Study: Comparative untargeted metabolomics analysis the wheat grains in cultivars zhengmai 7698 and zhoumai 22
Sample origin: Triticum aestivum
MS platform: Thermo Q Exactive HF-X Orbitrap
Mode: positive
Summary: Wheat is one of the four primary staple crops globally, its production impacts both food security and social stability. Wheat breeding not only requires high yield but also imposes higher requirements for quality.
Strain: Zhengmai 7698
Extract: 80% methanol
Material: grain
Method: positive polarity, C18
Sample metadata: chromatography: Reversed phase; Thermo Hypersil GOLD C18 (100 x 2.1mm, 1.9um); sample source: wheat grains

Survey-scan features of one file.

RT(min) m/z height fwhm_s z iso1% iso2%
8.05 249.1824 1.5e7 4 1 17 -
8.06 334.2349 5.3e6 5 - - -
8.08 699.3556 1.9e7 5 1 32 9
8.09 301.2137 5.2e6 5 1 25 -
8.11 437.3024 8.7e6 7 1 29 -
8.11 397.2929 7.3e6 9 1 26 -
8.11 272.1984 6.5e6 7 - - -
8.11 659.3830 4.3e6 20 - - -
8.11 402.3577 3.9e6 4 - - -
8.12 300.2897 7.4e6 4 1 22 -
8.12 613.3867 5.4e6 20 1 38 -
8.12 214.2166 4.8e6 4 - - -
8.12 415.3203 3.7e6 5 - - -
8.13 322.2716 2.4e7 5 1 21 -
8.13 258.2792 1.4e7 4 1 17 -
8.13 396.2801 8.2e6 5 - - -
8.13 762.9841 5.7e6 4 1 20 -
8.14 449.3388 2.1e7 21 1 31 -
8.14 335.2191 1.5e7 4 1 13 -
8.14 367.2454 4.3e6 5 - - -
8.15 361.2348 1.9e7 4 1 22 -
8.15 569.3450 4.0e6 4 1 32 -
8.15 581.3656 3.3e6 5 1 35 -
8.16 449.2873 2.0e7 5 1 28 -
8.16 537.3382 5.9e6 4 1 39 -
8.17 493.3131 1.3e7 4 1 27 -
8.18 396.4563 7.1e6 5 1 31 -
8.20 599.4188 1.2e7 21 - - -
8.20 395.3671 9.3e6 51 - - -
8.20 255.2319 4.7e6 5 - - -
8.20 343.2147 4.4e6 4 - - -
8.20 237.2213 3.8e6 5 - - -
8.21 771.4074 5.7e6 4 1 39 -
8.21 465.3911 5.0e6 37 - - -
8.22 537.3557 1.7e7 4 1 33 -
8.22 307.2608 4.4e6 5 - - -
8.22 477.3341 4.1e6 7 1 30 -
8.23 165.0608 4.6e6 183 - - -
8.24 280.2635 1.6e7 6 1 20 -
8.24 298.2740 1.3e7 7 1 18 -
8.24 325.1624 1.2e7 5 1 19 -
8.24 185.1148 5.6e6 149 - - -
8.24 353.2680 4.5e6 6 - - -
8.24 583.3604 3.7e6 5 1 34 -
8.25 336.2301 8.3e6 6 - - -
8.25 358.1640 4.0e6 5 2 38 -
8.26 315.1929 1.5e7 5 1 19 -
8.27 322.2716 2.0e7 5 1 22 -
8.27 214.2166 1.7e7 4 1 13 -
8.27 267.1931 5.8e6 4 1 16 -
8.28 236.1985 1.2e7 4 1 18 -
8.28 420.2144 3.3e6 5 1 24 -
8.29 393.3090 3.3e6 4 - - -
8.30 397.2926 9.8e6 5 1 26 -
8.32 364.2819 1.7e7 8 1 23 -
8.33 276.2322 1.3e7 7 1 20 -
8.34 625.3192 7.7e6 7 1 33 -
8.34 367.2605 4.0e6 5 1 28 -
8.34 379.3479 3.9e6 18 - - -
8.35 655.4908 5.4e6 18 1 42 -
8.36 337.2049 1.9e7 4 1 19 -
8.36 341.2063 1.6e7 6 1 19 -
8.36 279.2318 1.5e7 7 1 17 -
8.36 263.2370 1.4e7 4 1 18 -
8.36 411.2092 6.5e6 5 1 23 -
8.36 297.2424 6.3e6 8 1 21 -
8.36 394.3290 5.8e6 5 1 28 -
8.36 479.1968 5.3e6 4 1 22 -
8.36 431.3882 5.1e6 35 - - -
8.36 453.3662 4.9e6 17 1 20 -
8.36 245.2264 4.3e6 4 - - -
8.36 405.1923 4.2e6 4 - - -
8.37 369.2312 8.2e6 4 1 21 -
8.37 299.2580 6.8e6 4 1 22 -
8.37 197.0785 6.2e6 148 - - -
8.38 537.3032 2.2e7 5 1 31 6
8.38 437.3026 6.5e6 5 1 43 -
8.38 308.2947 5.6e6 18 1 20 -
8.38 309.3263 3.9e6 4 - - -
8.38 584.5010 3.6e6 28 1 44 -
8.39 452.3622 1.3e7 18 - - -
8.41 355.1524 1.3e7 5 1 15 -
8.43 789.3874 1.1e7 9 1 38 -
8.43 479.3132 4.4e6 19 1 26 -
8.44 314.2089 6.9e6 8 1 21 -
8.44 366.2613 5.9e6 4 - - -
8.44 356.9092 3.8e6 116 - - -
8.45 288.9218 1.5e7 125 - - -
8.46 493.4225 5.0e6 34 - - -
8.47 540.3059 2.5e7 5 1 27 5
8.47 293.2086 1.2e7 5 1 19 -
8.48 518.3240 1.7e7 5 1 31 -
8.48 357.1468 3.9e6 9 1 24 -
8.49 220.9346 1.0e7 132 - - -
8.49 467.3133 7.2e6 8 1 26 -
8.49 297.0825 4.5e6 5 - - -
8.50 498.2589 2.1e7 5 1 26 -
8.50 476.2769 1.7e7 5 1 36 6
8.50 627.3347 8.7e6 5 1 33 -
8.50 371.1011 7.0e6 7 1 28 22
